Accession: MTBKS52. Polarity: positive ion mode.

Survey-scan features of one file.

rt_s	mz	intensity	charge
65	138.055	2.1e1	-
65	133.064	1.5e1	-
65	495.027	3.4e1	-
65	553.056	1.9e1	-
65	215.020	1.3e1	-
66	115.040	1.5e1	-
66	116.034	8.3e0	-
66	109.029	7.1e0	-
67	265.025	2.9e1	-
67	531.065	2.8e1	-
67	219.031	1.9e1	-
67	591.006	6.1e0	-
68	348.082	1.7e1	-
68	104.073	1.2e1	-
68	448.164	1.5e1	-
68	105.115	9.1e0	-
69	157.015	3.1e1	-
70	123.048	3.6e1	-
70	553.064	1.2e1	-
70	231.984	9.6e0	-
70	182.090	6.1e0	-
70	138.058	2.5e1	-
70	102.056	2.1e1	-
70	129.020	2.0e1	-
71	124.049	8.4e0	-
71	165.057	3.1e1	-
71	150.065	1.3e1	-
71	169.022	1.0e1	-
72	476.173	2.5e1	-
72	489.206	1.2e1	-
72	150.063	2.2e1	-
72	163.060	1.2e1	-
72	104.068	1.0e1	-
72	133.061	1.0e1	-
73	134.048	2.8e1	-
73	517.013	1.4e1	-
73	120.064	8.2e0	-
73	133.038	1.6e1	-
73	106.053	1.2e1	-
73	258.107	1.2e1	-
73	497.030	7.1e0	-
74	363.006	3.7e1	-
74	396.047	3.3e1	-
74	215.020	1.4e1	-
74	276.124	4.3e1	-
74	576.116	1.5e1	-
74	739.178	1.2e1	-
75	145.051	2.1e1	-
76	157.017	2.7e1	-
76	428.039	1.2e1	-
76	143.961	7.6e0	-
76	490.188	2.5e1	-
76	141.964	2.3e1	-
76	113.964	1.1e1	-
77	738.159	2.7e1	-
77	105.111	1.0e1	-
77	396.040	3.7e1	-
77	165.058	3.4e1	-
77	837.143	1.8e1	-
77	145.048	1.8e1	-
78	127.042	3.7e1	-
78	104.073	7.2e0	-
78	514.136	5.2e1	-
78	174.080	2.9e1	-
78	397.055	1.6e1	-
78	603.103	1.4e1	-
78	511.109	1.0e1	-
78	438.030	7.1e0	-
79	139.010	1.9e1	-
79	128.070	1.3e1	-
79	163.074	9.8e0	-
79	152.061	4.8e1	-
79	405.990	8.1e0	-
80	101.023	1.5e1	-
80	115.042	2.2e1	-
80	101.028	1.1e1	-
80	441.030	1.0e1	-
80	173.091	9.6e0	-
80	591.062	6.1e0	-
81	124.042	3.6e1	-
82	158.961	1.5e1	-
82	168.069	6.1e0	-
83	275.995	2.4e1	-
84	152.060	1.7e1	-
84	382.091	2.7e1	-
85	158.966	1.9e1	-
85	435.969	9.1e0	-
85	104.056	4.1e1	-
85	601.071	9.1e0	-
85	114.966	8.0e0	-
86	465.995	1.1e1	-
86	118.092	8.1e0	-
86	175.019	1.7e1	-
86	602.072	8.1e0	-
87	134.048	1.7e1	-
87	138.057	1.2e1	-
88	171.030	6.1e0	-
88	308.089	1.3e1	-
89	113.029	4.8e1	-
89	277.035	4.7e1	-
89	189.044	2.3e1	-
89	664.118	1.6e1	-
89	143.038	5.1e1	-
89	123.009	1.5e1	-
89	145.058	1.2e1	-
90	141.019	3.8e1	-
90	405.990	3.3e1	-
90	461.974	2.0e1	-
90	116.070	9.2e0	-
90	431.948	9.1e0	-
90	201.962	1.5e1	-
90	231.112	9.1e0	-
90	203.058	9.1e0	-
91	157.019	4.6e1	-
91	148.063	3.2e1	-
91	147.086	1.7e1	-
91	111.008	4.1e1	-
91	589.074	3.3e1	-
91	147.034	2.3e1	-
91	588.072	2.1e1	-
91	144.070	1.8e1	-
91	175.122	1.6e1	-
91	126.057	1.2e1	-
91	120.081	7.5e0	-
92	229.158	4.5e1	-
92	263.966	1.8e1	-
92	406.154	3.3e1	-
92	158.969	2.0e1	-
92	415.102	6.1e0	-
93	325.113	7.1e0	-
93	348.077	3.9e1	-
94	130.975	1.8e1	-
94	145.051	1.4e1	-
95	143.964	9.1e0	-
95	113.039	6.1e0	-
95	170.088	1.8e1	-
96	275.995	2.2e1	-
96	397.057	8.6e0	-
97	127.043	1.9e1	-
97	131.058	6.1e0	-
98	182.087	4.0e1	-
98	397.048	1.3e1	-
98	228.975	4.2e1	-
98	256.134	3.2e1	-
98	211.966	1.8e1	-
98	114.058	8.1e0	-
99	113.968	2.2e1	-
99	172.070	8.1e0	-
99	102.094	8.1e0	-
100	104.105	2.0e1	-
101	145.050	9.1e0	-
102	130.971	2.2e1	-
102	190.071	9.4e0	-
102	514.137	8.1e0	-
102	158.965	3.1e1	-
103	128.957	2.6e1	-
103	183.084	9.1e0	-
105	113.972	1.6e1	-
105	292.138	1.0e1	-
105	160.121	9.1e0	-
106	158.969	4.2e1	-
106	158.018	7.1e0	-
107	121.069	2.4e1	-
107	145.929	1.5e1	-
108	525.220	1.2e1	-
108	128.955	2.4e1	-
108	152.062	7.8e0	-
109	385.093	5.0e1	-
109	538.136	4.2e1	1
109	172.062	2.2e1	-
109	104.111	1.5e1	-
109	261.081	2.1e1	-
110	816.282	4.4e1	-
110	158.965	2.9e1	-
111	127.038	8.1e0	-
111	114.972	6.9e0	-
111	524.204	4.4e1	-
111	205.034	2.4e1	-
111	104.121	6.1e0	-
112	166.064	4.6e1	-
112	189.963	2.9e1	-
112	130.967	1.5e1	-
113	275.569	4.4e1	-
113	381.097	2.6e1	-
113	269.569	2.2e1	-
113	617.176	8.1e0	-
113	670.120	8.1e0	-
113	275.022	3.6e1	-
113	119.056	3.5e1	-
113	219.136	3.2e1	-
113	152.060	2.8e1	-
113	309.099	2.1e1	-
113	104.103	7.8e0	-
114	247.137	4.2e1	-
114	279.105	2.6e1	-
114	594.177	1.0e1	-
114	189.125	3.3e1	-
114	103.040	9.1e0	-
115	535.189	9.1e0	-
115	170.050	5.1e1	-
